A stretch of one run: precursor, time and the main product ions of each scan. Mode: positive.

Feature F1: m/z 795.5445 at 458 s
Product m/z | INTENSITY
795.5438 | 100
794.9820 | 1
794.4948 | 1

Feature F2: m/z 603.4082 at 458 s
Product m/z | INTENSITY
603.4067 | 100
600.4183 | 21
200.9523 | 13
601.4188 | 10
601.3710 | 6
600.2513 | 5
128.9530 | 5

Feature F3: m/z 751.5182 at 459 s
Product m/z | INTENSITY
751.5183 | 100

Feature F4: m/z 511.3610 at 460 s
Product m/z | INTENSITY
511.3606 | 100

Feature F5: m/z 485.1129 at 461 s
Product m/z | INTENSITY
485.1120 | 100
128.9527 | 4
301.0623 | 3

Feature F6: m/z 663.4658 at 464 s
Product m/z | INTENSITY
663.4653 | 100
663.3326 | 1

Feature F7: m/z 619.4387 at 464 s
Product m/z | INTENSITY
619.4396 | 100
540.0060 | 9
558.0154 | 3
477.9917 | 3
455.9861 | 2
393.9734 | 2
475.9941 | 2
413.9762 | 1
331.9552 | 1
415.9741 | 1
351.9592 | 1
457.9852 | 1

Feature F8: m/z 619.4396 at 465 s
Product m/z | INTENSITY
619.4396 | 100
540.0047 | 16
477.9873 | 6
558.0156 | 5
475.9945 | 3
455.9865 | 3
393.9702 | 3
415.9726 | 3
413.9775 | 2
331.9515 | 2
541.0099 | 2
457.9822 | 1
351.9610 | 1
395.9640 | 1
353.9562 | 1
125.9916 | 1
289.9450 | 1
291.9384 | 1
290.9268 | 1
373.9650 | 1
267.9426 | 1
478.9840 | 1

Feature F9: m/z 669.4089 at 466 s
Product m/z | INTENSITY
669.4091 | 100
200.9514 | 9
307.2680 | 3
622.0268 | 3
413.2630 | 2
190.9259 | 2
326.8953 | 2
667.4113 | 2
64.9766 | 2

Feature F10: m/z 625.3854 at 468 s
Product m/z | INTENSITY
622.0284 | 100
623.0308 | 25
625.3839 | 14
540.0071 | 13
477.9892 | 5
558.0135 | 4

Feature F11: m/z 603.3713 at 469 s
Product m/z | INTENSITY
603.3708 | 100
307.2610 | 2
200.9539 | 1
262.9244 | 1

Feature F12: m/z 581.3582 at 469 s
Product m/z | INTENSITY
581.3574 | 100
307.2622 | 1
308.2617 | 1
200.9482 | 1
95.0866 | 1

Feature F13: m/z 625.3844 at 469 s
Product m/z | INTENSITY
622.0282 | 100
623.0314 | 25
540.0054 | 12
477.9893 | 5
558.0162 | 3
475.9925 | 3

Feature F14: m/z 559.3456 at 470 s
Product m/z | INTENSITY
559.3442 | 100
307.2646 | 1
226.9486 | 1
90.9766 | 1

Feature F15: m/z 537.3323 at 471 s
Product m/z | INTENSITY
537.3318 | 100
307.2633 | 2
89.0595 | 1
200.9516 | 1

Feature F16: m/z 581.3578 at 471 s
Product m/z | INTENSITY
581.3563 | 100
515.3188 | 13
128.9527 | 5
216.9209 | 4

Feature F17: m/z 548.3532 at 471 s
Product m/z | INTENSITY
515.3179 | 100
515.8178 | 47
545.4000 | 14
216.9203 | 11
516.3297 | 11
546.4060 | 10
307.2679 | 10
90.9779 | 6
80.9500 | 5

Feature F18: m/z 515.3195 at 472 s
Product m/z | INTENSITY
515.3185 | 100
307.2632 | 2
128.9550 | 1
200.9528 | 1
95.0874 | 1
109.1043 | 1

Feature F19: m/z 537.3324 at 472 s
Product m/z | INTENSITY
537.3325 | 100
64.9800 | 3
200.9505 | 3
534.3544 | 2

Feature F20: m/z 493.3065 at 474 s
Product m/z | INTENSITY
493.3061 | 100
90.9753 | 1

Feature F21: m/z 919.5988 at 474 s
Product m/z | INTENSITY
919.5982 | 100

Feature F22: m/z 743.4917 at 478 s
Product m/z | INTENSITY
743.4918 | 100
200.9519 | 1

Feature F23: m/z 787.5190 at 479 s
Product m/z | INTENSITY
787.5189 | 100
378.9135 | 1
226.9515 | 1
446.9011 | 1
200.9537 | 1
158.9641 | 1
242.9488 | 1
310.9286 | 1

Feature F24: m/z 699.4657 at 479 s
Product m/z | INTENSITY
699.4660 | 100

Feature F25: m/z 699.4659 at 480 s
Product m/z | INTENSITY
699.4648 | 100
226.9533 | 1
158.9646 | 1

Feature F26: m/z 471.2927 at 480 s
Product m/z | INTENSITY
471.2917 | 100
200.9529 | 21
80.9502 | 18
90.9770 | 14

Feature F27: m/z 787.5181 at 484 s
Product m/z | INTENSITY
787.5164 | 100
200.9533 | 1
310.9235 | 1
378.9138 | 1
242.9384 | 1
336.9314 | 1
226.9540 | 1
785.5565 | 1
158.9629 | 1
784.5392 | 1

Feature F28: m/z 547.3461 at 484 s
Product m/z | INTENSITY
547.3454 | 100
283.2632 | 4
545.4014 | 3
216.9217 | 2
284.2657 | 2
304.9945 | 1
80.9494 | 1

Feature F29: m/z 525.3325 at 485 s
Product m/z | INTENSITY
525.3315 | 100
523.3605 | 39
283.2619 | 7
284.2690 | 1

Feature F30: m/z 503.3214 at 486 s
Product m/z | INTENSITY
503.3195 | 100
283.2628 | 5
284.2669 | 2
501.3831 | 1
307.2570 | 1

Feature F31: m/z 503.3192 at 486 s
Product m/z | INTENSITY
503.3186 | 100
283.2635 | 3
501.3768 | 2
128.9566 | 2

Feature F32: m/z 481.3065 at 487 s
Product m/z | INTENSITY
481.3045 | 100
283.2619 | 7
479.3309 | 3
216.9204 | 2
284.2671 | 2
158.9634 | 1

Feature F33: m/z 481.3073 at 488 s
Product m/z | INTENSITY
481.3036 | 100
479.3350 | 12
228.2275 | 6

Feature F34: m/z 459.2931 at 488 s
Product m/z | INTENSITY
459.2934 | 100
283.2635 | 19
457.3568 | 19
200.2017 | 14

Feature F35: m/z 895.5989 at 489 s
Product m/z | INTENSITY
895.5975 | 100
226.9510 | 1
200.9525 | 1
420.9036 | 1

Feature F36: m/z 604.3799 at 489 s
Product m/z | INTENSITY
604.3779 | 100
200.9534 | 4
309.2784 | 3
310.2845 | 2
226.9524 | 1

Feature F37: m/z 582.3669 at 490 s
Product m/z | INTENSITY
582.3663 | 100
309.2766 | 3
128.9552 | 1
511.3287 | 1
226.9501 | 1

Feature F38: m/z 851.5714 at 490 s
Product m/z | INTENSITY
851.5714 | 100
659.2870 | 3
717.2419 | 1
660.2917 | 1
200.9512 | 1
446.9048 | 1
226.9498 | 1
378.9222 | 1
216.9238 | 1
848.5380 | 1
719.2609 | 1
310.9331 | 1

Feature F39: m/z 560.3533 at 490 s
Product m/z | INTENSITY
560.3537 | 100
309.2772 | 3
310.2807 | 1

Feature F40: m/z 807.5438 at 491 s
Product m/z | INTENSITY
807.5450 | 100
659.2908 | 1

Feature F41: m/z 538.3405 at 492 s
Product m/z | INTENSITY
538.3391 | 100
200.9521 | 5
309.2787 | 2
310.2806 | 1
226.9499 | 1
64.9770 | 1

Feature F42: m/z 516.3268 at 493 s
Product m/z | INTENSITY
516.3256 | 100
309.2785 | 3
310.2828 | 1
257.2664 | 1
349.1929 | 1
89.0570 | 1
121.1011 | 1
133.0879 | 1

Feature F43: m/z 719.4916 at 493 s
Product m/z | INTENSITY
719.4923 | 100
200.9513 | 1

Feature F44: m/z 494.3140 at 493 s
Product m/z | INTENSITY
494.3129 | 100
309.2769 | 2
310.2820 | 1
90.9764 | 1
128.9542 | 1

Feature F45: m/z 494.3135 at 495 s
Product m/z | INTENSITY
494.3125 | 100
309.2819 | 4
158.9645 | 3

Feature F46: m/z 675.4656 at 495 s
Product m/z | INTENSITY
675.4656 | 100
200.9512 | 4
336.9270 | 1
216.9218 | 1
226.9513 | 1

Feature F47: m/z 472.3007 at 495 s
Product m/z | INTENSITY
472.2996 | 100
200.9494 | 19
309.2805 | 10
64.9784 | 6
140.0673 | 5
158.9684 | 5

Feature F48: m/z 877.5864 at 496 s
Product m/z | INTENSITY
877.5865 | 100

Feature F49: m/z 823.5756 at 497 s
Product m/z | INTENSITY
823.5757 | 100
309.2780 | 9
226.9577 | 3
821.5135 | 2
89.0609 | 1
811.5825 | 1
284.9098 | 1
820.6440 | 1

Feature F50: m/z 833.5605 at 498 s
Product m/z | INTENSITY
833.5605 | 100

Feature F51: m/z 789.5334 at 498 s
Product m/z | INTENSITY
789.5336 | 100

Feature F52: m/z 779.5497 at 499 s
Product m/z | INTENSITY
779.5495 | 100
309.2817 | 2
301.2084 | 1
226.9515 | 1
158.9651 | 1
200.9520 | 1
310.2843 | 1
776.5154 | 1

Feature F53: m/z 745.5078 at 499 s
Product m/z | INTENSITY
745.5076 | 100
200.9509 | 1

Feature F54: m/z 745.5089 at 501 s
Product m/z | INTENSITY
745.5079 | 100
200.9530 | 8
216.9221 | 3
336.9287 | 3
743.9677 | 2
226.9540 | 2
743.4614 | 2
158.9636 | 1

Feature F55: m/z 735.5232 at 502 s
Product m/z | INTENSITY
735.5222 | 100
200.9519 | 8
226.9500 | 4
733.5119 | 2
128.9525 | 2
140.0661 | 2
396.8856 | 2
158.9641 | 1
368.8952 | 1

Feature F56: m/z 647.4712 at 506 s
Product m/z | INTENSITY
647.4709 | 100
644.0115 | 5
128.9527 | 4
645.4598 | 4
310.9297 | 4
200.9520 | 3

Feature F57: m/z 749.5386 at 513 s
Product m/z | INTENSITY
749.5396 | 100
226.9480 | 3
200.9530 | 3
216.9266 | 2
90.9777 | 1
282.8943 | 1

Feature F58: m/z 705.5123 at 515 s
Product m/z | INTENSITY
705.5125 | 100
226.9521 | 12
158.9637 | 3
200.9498 | 2
362.9196 | 2
216.9225 | 1

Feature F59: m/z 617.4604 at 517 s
Product m/z | INTENSITY
617.4597 | 100
540.0056 | 17
477.9900 | 8
558.0145 | 5
393.9705 | 4
475.9972 | 3
455.9849 | 3
413.9768 | 3
415.9700 | 3
331.9528 | 2
583.3754 | 2
290.9301 | 1
353.9580 | 1
583.8734 | 1
291.9399 | 1
351.9573 | 1
226.9511 | 1
216.9234 | 1
289.9432 | 1
269.9344 | 1
457.9853 | 1
158.9654 | 1

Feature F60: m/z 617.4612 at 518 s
Product m/z | INTENSITY
617.4608 | 100
540.0084 | 54
477.9902 | 24
558.0204 | 17
475.9955 | 13
393.9704 | 11
455.9881 | 10
331.9527 | 10
413.9757 | 9
415.9682 | 8
457.9844 | 8
351.9576 | 7
289.9420 | 5
287.9519 | 4
158.9675 | 4
395.9682 | 4
226.9547 | 4
336.9503 | 3
583.8748 | 3
274.9340 | 3
290.9296 | 3
216.9300 | 3

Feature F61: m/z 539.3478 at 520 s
Product m/z | INTENSITY
539.3481 | 100
200.9516 | 38
256.2648 | 9
158.9662 | 4
311.2959 | 4
226.9510 | 4

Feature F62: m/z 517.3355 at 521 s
Product m/z | INTENSITY
517.3336 | 100
515.3907 | 7
184.8901 | 7
128.9520 | 6
312.2998 | 3

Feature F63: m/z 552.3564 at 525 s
Product m/z | INTENSITY
552.3575 | 100
550.6301 | 38
158.9654 | 9
242.8475 | 6

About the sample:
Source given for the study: Marine Sediment
Acquired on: impact
Material: marine reef sediment
Extract: 50% methanol
Method: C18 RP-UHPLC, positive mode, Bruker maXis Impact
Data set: SEED Sediment Samples Dec 2018
MassIVE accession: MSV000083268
